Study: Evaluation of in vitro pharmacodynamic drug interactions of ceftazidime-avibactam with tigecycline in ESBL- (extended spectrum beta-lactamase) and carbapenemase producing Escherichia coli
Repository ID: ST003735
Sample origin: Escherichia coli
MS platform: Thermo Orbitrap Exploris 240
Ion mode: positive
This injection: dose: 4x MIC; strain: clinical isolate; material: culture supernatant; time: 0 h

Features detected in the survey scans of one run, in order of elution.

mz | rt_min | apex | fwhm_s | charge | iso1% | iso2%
802.8435 | 11.51 | 6.0e5 | 9 | 2 | 73 | -
84.0806 | 11.51 | 5.0e5 | 17 | - | - | -
472.2146 | 11.53 | 1.2e6 | 7 | 1 | 21 | -
282.1786 | 11.53 | 9.6e5 | 12 | 1 | 13 | -
278.1529 | 11.53 | 7.6e5 | 12 | - | - | -
643.3521 | 11.53 | 6.8e5 | 7 | - | - | -
564.2382 | 11.53 | 6.8e5 | 12 | 1 | 30 | -
312.1664 | 11.53 | 5.9e5 | 13 | - | - | -
485.2350 | 11.54 | 1.1e6 | 16 | 1 | 30 | -
632.3354 | 11.54 | 6.3e5 | 7 | 1 | 28 | -
260.2083 | 11.54 | 4.9e5 | 18 | - | - | -
70.0650 | 11.56 | 4.1e6 | 5 | - | - | -
261.1938 | 11.56 | 2.1e6 | 15 | 1 | 8 | -
542.2564 | 11.56 | 1.8e6 | 12 | 1 | 24 | -
602.3249 | 11.56 | 1.6e6 | 7 | - | - | -
519.3861 | 11.56 | 1.4e6 | 9 | 1 | 29 | -
226.0821 | 11.56 | 7.3e5 | 8 | 1 | 19 | -
253.0854 | 11.56 | 6.5e5 | 11 | - | - | -
296.1094 | 11.56 | 5.7e5 | 9 | - | - | -
373.2443 | 11.56 | 5.1e5 | 13 | - | - | -
597.3347 | 11.57 | 4.1e6 | 8 | 1 | 29 | 7
810.3615 | 11.57 | 2.0e6 | 11 | 1 | 43 | -
207.0974 | 11.57 | 1.5e6 | 7 | 1 | 9 | -
147.1127 | 11.57 | 9.5e5 | 17 | - | - | -
129.1021 | 11.57 | 7.2e5 | 10 | - | - | -
294.1671 | 11.59 | 1.9e6 | 11 | 1 | 14 | -
379.2085 | 11.59 | 7.1e5 | 11 | 1 | 23 | -
86.0947 | 11.59 | 5.5e5 | 15 | - | - | -
554.3039 | 11.61 | 1.5e6 | 8 | 1 | 26 | -
416.1662 | 11.61 | 7.5e5 | 8 | 1 | 20 | -
242.1862 | 11.62 | 3.5e6 | 17 | 1 | 15 | -
205.0817 | 11.62 | 2.1e6 | 7 | - | - | -
357.2494 | 11.62 | 9.8e5 | 17 | - | - | -
630.2720 | 11.62 | 6.9e5 | 9 | 1 | 28 | -
352.0630 | 11.62 | 6.1e5 | 7 | - | - | -
248.1241 | 11.62 | 6.0e5 | 8 | - | - | -
416.2612 | 11.62 | 5.7e5 | 8 | - | - | -
514.2866 | 11.64 | 7.1e5 | 7 | 1 | 26 | -
389.2391 | 11.64 | 7.0e5 | 10 | 1 | 15 | -
594.7908 | 11.64 | 5.0e5 | 11 | 2 | 44 | -
271.0898 | 11.65 | 3.5e6 | 7 | 1 | 9 | -
74.0599 | 11.65 | 1.1e6 | 7 | - | - | -
497.2086 | 11.65 | 1.0e6 | 5 | - | - | -
250.1054 | 11.65 | 9.4e5 | 6 | - | - | -
275.1906 | 11.65 | 9.3e5 | 9 | - | - | -
287.0638 | 11.65 | 5.3e5 | 7 | - | - | -
90.0548 | 11.67 | 2.4e6 | 19 | - | - | -
423.2236 | 11.68 | 6.2e6 | 6 | 1 | 20 | 2
375.2236 | 11.68 | 3.9e6 | 6 | 1 | 16 | -
417.2454 | 11.68 | 2.2e6 | 9 | 1 | 17 | -
184.0731 | 11.68 | 1.6e6 | 6 | - | - | -
213.0869 | 11.68 | 7.3e5 | 7 | - | - | -
504.2772 | 11.70 | 1.7e6 | 8 | 1 | 24 | -
418.2182 | 11.71 | 2.9e6 | 8 | 1 | 20 | -
497.2826 | 11.71 | 1.8e6 | 6 | 1 | 22 | -
347.2288 | 11.71 | 1.2e6 | 9 | 1 | 22 | -
350.1556 | 11.71 | 8.7e5 | 5 | 1 | 21 | -
299.1000 | 11.73 | 4.8e6 | 8 | 1 | 10 | -
249.1451 | 11.73 | 2.8e6 | 6 | 2 | 27 | -
362.1556 | 11.73 | 1.7e6 | 13 | 1 | 19 | -
374.1556 | 11.73 | 1.2e6 | 9 | 1 | 15 | -
257.1608 | 11.73 | 1.1e6 | 5 | 2 | 19 | -
376.1714 | 11.73 | 8.6e5 | 7 | 1 | 20 | -
317.1453 | 11.73 | 8.5e5 | 8 | 1 | 13 | -
573.2508 | 11.73 | 7.3e5 | 9 | 1 | 23 | -
444.1722 | 11.73 | 6.3e5 | 6 | - | - | -
116.0341 | 11.74 | 3.7e6 | 3 | - | - | -
184.0732 | 11.74 | 2.2e6 | 6 | 1 | 6 | -
189.0869 | 11.74 | 7.9e5 | 7 | - | - | -
187.0712 | 11.74 | 7.0e5 | 6 | - | - | -
192.0865 | 11.74 | 5.4e5 | 10 | - | - | -
74.0235 | 11.76 | 5.0e6 | 3 | 1 | 4 | -
70.0286 | 11.76 | 1.5e6 | 3 | - | - | -
553.2906 | 11.76 | 1.2e6 | 8 | 2 | 60 | -
373.1717 | 11.76 | 9.6e5 | 6 | 1 | 22 | -
118.0861 | 11.77 | 3.1e6 | 5 | - | - | -
346.2212 | 11.77 | 7.9e5 | 6 | - | - | -
544.3197 | 11.77 | 5.3e5 | 7 | 1 | 31 | -
416.1593 | 11.79 | 2.3e6 | 6 | 1 | 21 | -
70.0286 | 11.79 | 1.9e6 | 5 | - | - | -
331.2338 | 11.79 | 1.0e6 | 7 | 1 | 23 | -
319.9935 | 11.79 | 6.4e5 | 8 | - | - | -
138.0580 | 11.79 | 5.7e5 | 6 | - | - | -
162.0967 | 11.81 | 5.5e6 | 5 | - | - | -
235.0923 | 11.81 | 3.4e6 | 6 | 1 | 8 | -
471.2922 | 11.81 | 8.1e5 | 11 | 1 | 22 | -
453.0309 | 11.81 | 6.5e5 | 7 | - | - | -
427.1821 | 11.81 | 6.0e5 | 16 | 1 | 16 | -
329.1566 | 11.81 | 6.0e5 | 5 | - | - | -
217.0817 | 11.81 | 5.1e5 | 11 | - | - | -
306.1592 | 11.82 | 5.7e6 | 6 | 1 | 13 | 5
156.0731 | 11.84 | 1.2e6 | 12 | - | - | -
156.0818 | 11.84 | 8.1e5 | 12 | - | - | -
156.0711 | 11.84 | 7.0e5 | 6 | - | - | -
460.2510 | 11.84 | 6.3e5 | 7 | 1 | 19 | -
157.0736 | 11.85 | 2.1e6 | 14 | 1 | 6 | -
526.2977 | 11.88 | 6.9e5 | 7 | - | - | -
294.1670 | 11.91 | 4.5e6 | 12 | 1 | 14 | 4
411.2165 | 11.91 | 3.5e6 | 19 | - | - | -
361.2442 | 11.91 | 8.6e5 | 8 | - | - | -
280.1488 | 11.91 | 5.6e5 | 6 | - | - | -
115.0879 | 11.91 | 5.6e5 | 14 | - | - | -
170.0446 | 11.91 | 5.3e5 | 6 | - | - | -
205.0817 | 11.93 | 3.8e6 | 6 | 1 | 8 | -
275.1842 | 11.93 | 2.2e6 | 7 | 1 | 10 | -
163.0711 | 11.93 | 1.4e6 | 6 | - | - | -
375.2347 | 11.93 | 8.7e5 | 15 | 1 | 23 | -
70.0638 | 11.93 | 8.3e5 | 9 | - | - | -
95.0602 | 11.93 | 6.7e5 | 11 | - | - | -
448.1821 | 11.93 | 6.5e5 | 10 | 1 | 41 | -
452.2023 | 11.93 | 6.3e5 | 7 | - | - | -
187.0711 | 11.93 | 5.4e5 | 6 | - | - | -
821.4248 | 11.94 | 6.7e5 | 13 | 1 | 43 | -
86.0963 | 11.98 | 5.2e6 | 9 | - | - | -
235.1187 | 11.98 | 3.8e6 | 9 | 1 | 14 | -
175.1439 | 11.98 | 2.3e6 | 8 | 1 | 11 | -
254.1266 | 11.98 | 7.8e5 | 8 | - | - | -
275.1110 | 11.98 | 5.2e5 | 7 | - | - | -
118.0861 | 11.99 | 3.6e6 | 14 | - | - | -
411.7183 | 11.99 | 1.4e6 | 18 | - | - | -
498.3029 | 11.99 | 5.9e5 | 6 | - | - | -
331.2336 | 12.01 | 1.0e6 | 6 | 1 | 19 | -
189.1596 | 12.02 | 6.3e6 | 6 | 1 | 9 | -
72.0806 | 12.02 | 3.5e6 | 59 | - | - | -
150.0582 | 12.02 | 3.0e6 | 34 | - | - | -
469.2763 | 12.02 | 1.2e6 | 6 | 1 | 22 | -
414.2708 | 12.02 | 8.3e5 | 12 | - | - | -
375.2235 | 12.04 | 5.4e6 | 11 | 1 | 18 | 2
70.0650 | 12.04 | 4.2e6 | 40 | - | - | -
362.1555 | 12.04 | 3.4e6 | 6 | 1 | 16 | -
491.3546 | 12.04 | 3.2e6 | 6 | 1 | 22 | -
247.1784 | 12.04 | 3.0e6 | 6 | 1 | 8 | -
129.1021 | 12.04 | 1.7e6 | 7 | 1 | 9 | -
84.0807 | 12.04 | 1.2e6 | 8 | 1 | 7 | -
331.2085 | 12.04 | 1.0e6 | 9 | - | - | -
84.0791 | 12.04 | 9.3e5 | 6 | 1 | 9 | -
228.1705 | 12.04 | 7.3e5 | 10 | - | - | -
84.0804 | 12.04 | 6.6e5 | 16 | 1 | 12 | -
61.5457 | 12.04 | 5.7e5 | 7 | - | - | -
491.1980 | 12.04 | 5.5e5 | 6 | - | - | -
643.3399 | 12.07 | 1.4e6 | 8 | 1 | 29 | -
341.2180 | 12.07 | 1.2e6 | 15 | - | - | -
423.2235 | 12.08 | 8.1e5 | 9 | 1 | 21 | -
299.0999 | 12.10 | 4.6e6 | 10 | 1 | 10 | -
479.2244 | 12.10 | 7.1e5 | 13 | - | - | -
259.0922 | 12.11 | 1.7e6 | 9 | 1 | 12 | -
226.0821 | 12.13 | 4.4e6 | 7 | 1 | 11 | -
187.0712 | 12.13 | 6.6e5 | 6 | - | - | -
180.0766 | 12.13 | 6.0e5 | 6 | - | - | -
90.0548 | 12.14 | 2.4e6 | 17 | - | - | -
182.0922 | 12.14 | 1.2e6 | 6 | - | - | -
303.2024 | 12.16 | 4.8e6 | 7 | 1 | 15 | -
136.5894 | 12.16 | 8.6e5 | 6 | - | - | -
586.3186 | 12.17 | 5.1e5 | 8 | 1 | 45 | -
407.6973 | 12.17 | 5.1e5 | 8 | 2 | 39 | -
316.1864 | 12.17 | 5.0e5 | 8 | - | - | -
558.2512 | 12.19 | 8.2e5 | 6 | 1 | 18 | -
425.2617 | 12.19 | 5.0e5 | 11 | - | - | -
118.0861 | 12.22 | 3.7e6 | 10 | - | - | -
317.2180 | 12.22 | 3.5e6 | 8 | 1 | 12 | -
104.0705 | 12.22 | 2.4e6 | 23 | - | - | -
74.0599 | 12.22 | 1.1e6 | 45 | - | - | -
449.1876 | 12.22 | 6.7e5 | 7 | 1 | 20 | -
424.1825 | 12.22 | 6.7e5 | 10 | 1 | 26 | -
436.2080 | 12.24 | 2.3e6 | 9 | 2 | 45 | -
373.1715 | 12.24 | 1.1e6 | 6 | 1 | 22 | -
328.1852 | 12.24 | 8.8e5 | 7 | 2 | 30 | -
333.1919 | 12.24 | 4.9e5 | 7 | - | - | -
446.2606 | 12.25 | 1.2e6 | 17 | 1 | 20 | -
274.1242 | 12.25 | 5.1e5 | 5 | - | - | -
70.0650 | 12.27 | 4.0e6 | 5 | - | - | -
361.2191 | 12.28 | 4.9e5 | 8 | - | - | -
275.1844 | 12.30 | 5.9e6 | 8 | 1 | 8 | -
547.3669 | 12.30 | 3.8e6 | 6 | 1 | 24 | -
400.2301 | 12.30 | 3.2e6 | 8 | 1 | 17 | -
217.0818 | 12.30 | 1.7e6 | 6 | 1 | 8 | -
72.0794 | 12.30 | 1.0e6 | 7 | - | - | -
68.5473 | 12.30 | 7.7e5 | 8 | - | - | -
234.1085 | 12.30 | 7.2e5 | 5 | - | - | -
257.0746 | 12.30 | 5.7e5 | 7 | - | - | -
696.3435 | 12.30 | 5.0e5 | 13 | - | - | -
296.1686 | 12.31 | 5.8e5 | 8 | - | - | -
274.1998 | 12.33 | 9.0e5 | 9 | - | - | -
274.1707 | 12.33 | 6.2e5 | 6 | - | - | -
274.1787 | 12.34 | 2.8e6 | 8 | - | - | -
404.2025 | 12.34 | 6.6e5 | 8 | - | - | -
86.0963 | 12.36 | 5.4e6 | 25 | - | - | -
322.1870 | 12.36 | 5.2e6 | 6 | 1 | 16 | -
193.0818 | 12.36 | 1.8e6 | 6 | 1 | 6 | -
695.3404 | 12.36 | 1.6e6 | 13 | 2 | 82 | -
170.0923 | 12.36 | 5.3e5 | 7 | - | - | -
407.2287 | 12.37 | 3.5e6 | 6 | 1 | 22 | -
120.0654 | 12.39 | 2.4e6 | 13 | - | - | -
421.1862 | 12.39 | 9.0e5 | 6 | 1 | 17 | -
365.1851 | 12.41 | 9.7e5 | 6 | - | - | -
561.7800 | 12.41 | 8.6e5 | 10 | - | - | -
343.2086 | 12.41 | 5.1e5 | 6 | - | - | -
267.1338 | 12.42 | 4.0e6 | 6 | 1 | 16 | -
460.3127 | 12.42 | 2.9e6 | 7 | 1 | 21 | -
767.4033 | 12.42 | 9.5e5 | 7 | 1 | 37 | -
525.7695 | 12.42 | 6.8e5 | 11 | - | - | -
110.0712 | 12.42 | 5.5e5 | 9 | - | - | -
384.2059 | 12.42 | 5.5e5 | 9 | 2 | 46 | -
362.1556 | 12.44 | 2.8e6 | 6 | 1 | 17 | -
497.2588 | 12.44 | 1.3e6 | 9 | 2 | 59 | -
133.5841 | 12.44 | 8.8e5 | 8 | - | - | -
226.1549 | 12.44 | 8.7e5 | 8 | - | - | -
299.0847 | 12.44 | 8.4e5 | 6 | - | - | -
88.0392 | 12.44 | 7.7e5 | 9 | - | - | -
267.1581 | 12.44 | 7.3e5 | 10 | - | - | -
429.2454 | 12.44 | 6.5e5 | 9 | 1 | 21 | -
136.5893 | 12.45 | 2.4e6 | 3 | - | - | -
241.0818 | 12.45 | 1.5e6 | 6 | 1 | 12 | -
542.2565 | 12.45 | 9.0e5 | 6 | - | - | -
161.1283 | 12.45 | 6.7e5 | 6 | - | - | -
90.0548 | 12.47 | 2.4e6 | 13 | - | - | -
278.6635 | 12.47 | 1.6e6 | 8 | 2 | 31 | -
556.3193 | 12.47 | 5.1e5 | 8 | 1 | 33 | -
415.2186 | 12.48 | 5.3e5 | 8 | 1 | 31 | -
176.0552 | 12.50 | 2.2e6 | 8 | - | - | -
227.1137 | 12.50 | 1.5e6 | 8 | 1 | 9 | -
431.1883 | 12.50 | 7.5e5 | 7 | - | - | -
432.1721 | 12.50 | 5.7e5 | 6 | 1 | 24 | -
195.1232 | 12.50 | 5.1e5 | 6 | - | - | -
294.1808 | 12.51 | 3.2e6 | 6 | 1 | 14 | -
175.1188 | 12.51 | 2.1e6 | 6 | - | - | -
378.1505 | 12.51 | 1.9e6 | 6 | 1 | 18 | -
273.1685 | 12.51 | 1.6e6 | 6 | - | - | -
137.0910 | 12.51 | 1.3e6 | 6 | - | - | -
74.0599 | 12.51 | 1.0e6 | 9 | - | - | -
239.1136 | 12.51 | 5.9e5 | 8 | - | - | -
70.0638 | 12.51 | 4.9e5 | 8 | - | - | -
191.0661 | 12.53 | 1.1e6 | 7 | - | - | -
355.1244 | 12.53 | 5.1e5 | 11 | - | - | -
150.0582 | 12.54 | 3.1e6 | 30 | - | - | -
133.0316 | 12.54 | 9.3e5 | 114 | - | - | -
382.1719 | 12.54 | 5.9e5 | 14 | - | - | -
228.1705 | 12.56 | 3.3e6 | 7 | 1 | 14 | -
372.2238 | 12.56 | 2.9e6 | 10 | 1 | 19 | -
247.1785 | 12.56 | 1.8e6 | 7 | 1 | 7 | -
403.2297 | 12.56 | 9.4e5 | 7 | 1 | 19 | -
72.0794 | 12.56 | 8.9e5 | 7 | - | - | -
129.1021 | 12.56 | 7.4e5 | 8 | - | - | -
420.2219 | 12.56 | 4.9e5 | 9 | 2 | 49 | -
217.0817 | 12.58 | 4.1e6 | 7 | 1 | 8 | -
517.7719 | 12.58 | 1.8e6 | 7 | 2 | 60 | -
562.2774 | 12.58 | 1.0e6 | 10 | 2 | 51 | -
348.1398 | 12.58 | 8.6e5 | 7 | 1 | 15 | -
404.2024 | 12.59 | 2.4e6 | 7 | 1 | 21 | -
360.1398 | 12.59 | 7.5e5 | 5 | - | - | -
361.2078 | 12.61 | 5.5e6 | 7 | 1 | 16 | -
102.0548 | 12.61 | 8.3e5 | 50 | - | - | -
303.2023 | 12.61 | 7.5e5 | 8 | - | - | -
547.2604 | 12.61 | 4.9e5 | 6 | 1 | 25 | -
192.0865 | 12.65 | 1.6e6 | 9 | 1 | 7 | -
106.0497 | 12.65 | 7.5e5 | 6 | - | - | -
373.1714 | 12.65 | 5.8e5 | 6 | 1 | 22 | -
415.2113 | 12.65 | 5.5e5 | 8 | 2 | 33 | -
74.0599 | 12.67 | 9.9e5 | 53 | - | - | -
334.1794 | 12.68 | 1.2e6 | 10 | 2 | 34 | -
386.2395 | 12.68 | 6.0e5 | 6 | - | - | -
384.1762 | 12.68 | 5.2e5 | 7 | 1 | 16 | -
425.2616 | 12.70 | 2.4e6 | 10 | 1 | 20 | -
395.2034 | 12.70 | 1.3e6 | 7 | 1 | 19 | -
157.1082 | 12.70 | 9.3e5 | 6 | - | - | -
314.1707 | 12.70 | 8.9e5 | 10 | 1 | 19 | -
532.2668 | 12.70 | 7.7e5 | 9 | 2 | 42 | -
270.1809 | 12.70 | 6.4e5 | 12 | 1 | 18 | -
519.2593 | 12.70 | 5.3e5 | 15 | 2 | 67 | -
727.8877 | 12.71 | 6.7e5 | 13 | 1 | 37 | -
245.1130 | 12.71 | 5.5e5 | 10 | - | - | -
402.1867 | 12.73 | 6.0e6 | 8 | 1 | 19 | 3
188.1755 | 12.73 | 9.7e5 | 7 | 1 | 13 | -
385.1955 | 12.73 | 5.4e5 | 10 | - | - | -
456.7243 | 12.73 | 5.2e5 | 8 | 2 | 49 | -
375.2235 | 12.74 | 5.4e6 | 9 | 1 | 18 | 2
86.0963 | 12.74 | 5.4e6 | 16 | - | - | -
411.2234 | 12.74 | 4.5e6 | 8 | 1 | 21 | 2
483.2431 | 12.74 | 7.0e5 | 15 | 2 | 37 | -
386.1319 | 12.74 | 6.7e5 | 8 | 1 | 21 | -
347.2285 | 12.74 | 5.6e5 | 9 | 1 | 17 | -
118.0861 | 12.76 | 4.0e6 | 13 | - | - | -
244.1718 | 12.76 | 1.3e6 | 6 | - | - | -
244.1735 | 12.76 | 1.2e6 | 7 | - | - | -
106.0497 | 12.76 | 7.8e5 | 62 | - | - | -
244.1546 | 12.76 | 5.4e5 | 7 | - | - | -
329.1927 | 12.76 | 5.0e5 | 7 | - | - | -
245.1628 | 12.77 | 2.2e6 | 7 | 1 | 6 | -
70.0638 | 12.77 | 1.2e6 | 7 | - | - | -
506.2452 | 12.77 | 9.0e5 | 5 | - | - | -
226.1549 | 12.79 | 4.5e6 | 7 | 1 | 12 | -
407.1956 | 12.79 | 2.0e6 | 7 | 1 | 15 | -
122.5862 | 12.79 | 7.6e5 | 7 | - | - | -
84.0806 | 12.79 | 6.1e5 | 11 | - | - | -
728.3893 | 12.79 | 5.0e5 | 15 | - | - | -
86.0963 | 12.81 | 5.1e6 | 8 | - | - | -
415.2186 | 12.81 | 1.0e6 | 7 | 1 | 18 | -
235.0924 | 12.81 | 1.0e6 | 9 | 1 | 10 | -
303.1119 | 12.81 | 7.5e5 | 8 | 1 | 19 | -
262.1395 | 12.81 | 6.9e5 | 6 | 1 | 21 | -
271.1034 | 12.81 | 5.4e5 | 6 | - | - | -
156.0766 | 12.82 | 1.6e6 | 22 | - | - | -
421.1862 | 12.82 | 1.5e6 | 7 | 1 | 17 | -
267.1086 | 12.82 | 1.1e6 | 8 | 1 | 10 | -
212.0665 | 12.82 | 6.9e5 | 7 | - | - | -
367.1973 | 12.84 | 1.5e6 | 6 | 1 | 23 | -
532.2831 | 12.84 | 6.5e5 | 6 | 1 | 17 | -
590.7882 | 12.84 | 5.5e5 | 10 | 2 | 52 | -
72.0806 | 12.85 | 3.2e6 | 15 | - | - | -
118.0861 | 12.90 | 3.8e6 | 18 | - | - | -
245.0767 | 12.90 | 1.3e6 | 5 | 1 | 7 | -
150.0581 | 12.91 | 2.8e6 | 55 | - | - | -
258.1447 | 12.91 | 5.0e5 | 7 | - | - | -
386.2144 | 12.93 | 1.6e6 | 7 | 1 | 16 | -
374.2145 | 12.93 | 9.3e5 | 6 | - | - | -
416.7478 | 12.93 | 5.4e5 | 8 | 2 | 45 | -
310.1871 | 12.94 | 3.8e6 | 5 | 1 | 15 | -
158.0922 | 12.94 | 1.2e6 | 3 | - | - | -
311.1234 | 12.94 | 1.0e6 | 6 | - | - | -
227.1137 | 12.94 | 8.6e5 | 7 | - | - | -
278.1529 | 12.94 | 7.3e5 | 5 | - | - | -
285.2030 | 12.96 | 1.5e6 | 5 | - | - | -
221.0766 | 12.96 | 6.1e5 | 7 | - | - | -
364.1347 | 12.97 | 5.6e5 | 6 | - | - | -
399.2380 | 12.99 | 2.1e6 | 8 | 1 | 26 | -
70.0650 | 13.01 | 4.7e6 | 70 | - | - | -
523.3415 | 13.01 | 4.1e6 | 6 | 1 | 17 | -
130.0973 | 13.01 | 1.5e6 | 7 | - | - | -
131.1177 | 13.01 | 7.3e5 | 211 | - | - | -
355.2501 | 13.01 | 6.8e5 | 6 | - | - | -
157.1082 | 13.02 | 1.7e6 | 7 | - | - | -
697.4525 | 13.02 | 1.6e6 | 6 | 1 | 24 | -
180.1353 | 13.02 | 7.9e5 | 7 | - | - | -
112.0868 | 13.02 | 6.6e5 | 7 | - | - | -
371.2122 | 13.02 | 5.1e5 | 7 | - | - | -
176.1158 | 13.04 | 6.0e6 | 6 | 1 | 7 | -
175.1267 | 13.04 | 8.0e5 | 7 | - | - | -
197.1006 | 13.04 | 7.8e5 | 8 | - | - | -
512.2931 | 13.04 | 4.9e5 | 7 | - | - | -
175.1492 | 13.05 | 7.2e5 | 9 | - | - | -
72.0806 | 13.10 | 3.1e6 | 16 | - | - | -
285.0843 | 13.11 | 1.2e6 | 8 | 1 | 13 | -
401.2140 | 13.13 | 8.8e5 | 6 | - | - | -
429.2452 | 13.13 | 5.3e5 | 7 | - | - | -
201.1107 | 13.13 | 5.1e5 | 6 | - | - | -
86.0963 | 13.14 | 4.9e6 | 13 | - | - | -
416.1661 | 13.14 | 1.2e6 | 7 | 1 | 19 | -
118.0861 | 13.16 | 3.6e6 | 6 | - | - | -
416.2249 | 13.16 | 7.1e5 | 11 | - | - | -
372.2239 | 13.16 | 5.4e5 | 10 | 1 | 38 | -
303.1119 | 13.18 | 1.8e6 | 6 | 1 | 13 | -
311.1731 | 13.18 | 6.7e5 | 6 | - | - | -
244.1654 | 13.19 | 3.7e6 | 17 | 1 | 12 | -
120.0806 | 13.19 | 1.5e6 | 21 | - | - | -
479.7239 | 13.19 | 6.6e5 | 8 | 2 | 51 | -
569.7773 | 13.21 | 7.2e5 | 7 | - | - | -
256.6450 | 13.21 | 7.1e5 | 7 | - | - | -
512.2821 | 13.22 | 1.0e6 | 8 | - | - | -
258.1944 | 13.22 | 6.0e5 | 4 | - | - | -
358.2081 | 13.24 | 1.4e6 | 12 | - | - | -
494.3080 | 13.24 | 9.0e5 | 19 | - | - | -
240.1705 | 13.24 | 5.9e5 | 5 | - | - | -
213.0980 | 13.25 | 1.7e6 | 6 | - | - | -
272.1715 | 13.25 | 1.5e6 | 18 | - | - | -
157.1082 | 13.25 | 1.1e6 | 6 | - | - | -
313.2091 | 13.25 | 6.7e5 | 4 | - | - | -
477.2703 | 13.25 | 5.1e5 | 6 | - | - | -
346.2082 | 13.27 | 2.4e6 | 8 | 1 | 21 | -
101.1072 | 13.27 | 1.3e6 | 10 | - | - | -
655.3399 | 13.27 | 7.1e5 | 10 | 1 | 33 | -
286.1508 | 13.27 | 6.7e5 | 7 | - | - | -
249.0715 | 13.27 | 4.9e5 | 5 | - | - | -
86.0963 | 13.28 | 5.2e6 | 7 | - | - | -
153.1327 | 13.28 | 5.0e6 | 10 | - | - | -
269.1493 | 13.28 | 1.4e6 | 8 | - | - | -
228.4159 | 13.28 | 6.9e5 | 6 | - | - | -
284.1715 | 13.28 | 5.9e5 | 7 | - | - | -
85.0840 | 13.30 | 1.9e6 | 8 | - | - | -
136.1062 | 13.30 | 1.8e6 | 9 | - | - | -
147.1364 | 13.30 | 1.4e6 | 7 | - | - | -
373.2078 | 13.30 | 6.6e5 | 8 | - | - | -
173.1283 | 13.32 | 1.1e6 | 12 | - | - | -
317.1928 | 13.32 | 6.8e5 | 9 | - | - | -
112.0755 | 13.32 | 5.2e5 | 10 | - | - | -
130.0904 | 13.32 | 5.1e5 | 10 | - | - | -
225.1265 | 13.33 | 4.4e6 | 12 | - | - | -
439.2182 | 13.33 | 3.4e6 | 7 | 1 | 20 | -
542.2925 | 13.33 | 1.3e6 | 10 | 1 | 32 | -
147.0876 | 13.33 | 1.3e6 | 7 | - | - | -
371.2319 | 13.33 | 7.7e5 | 13 | - | - | -
467.2243 | 13.33 | 6.0e5 | 7 | - | - | -
118.0861 | 13.35 | 3.7e6 | 13 | - | - | -
290.1455 | 13.36 | 4.1e6 | 6 | 1 | 9 | -
72.0806 | 13.36 | 2.8e6 | 5 | - | - | -
277.1390 | 13.36 | 2.5e6 | 6 | 1 | 13 | -
90.0548 | 13.36 | 2.0e6 | 15 | 1 | 5 | -
459.2670 | 13.36 | 7.0e5 | 7 | - | - | -
333.2128 | 13.38 | 5.2e6 | 8 | 1 | 17 | -
375.2234 | 13.38 | 4.2e6 | 8 | 1 | 19 | -
396.2364 | 13.38 | 1.1e6 | 7 | 2 | 31 | -
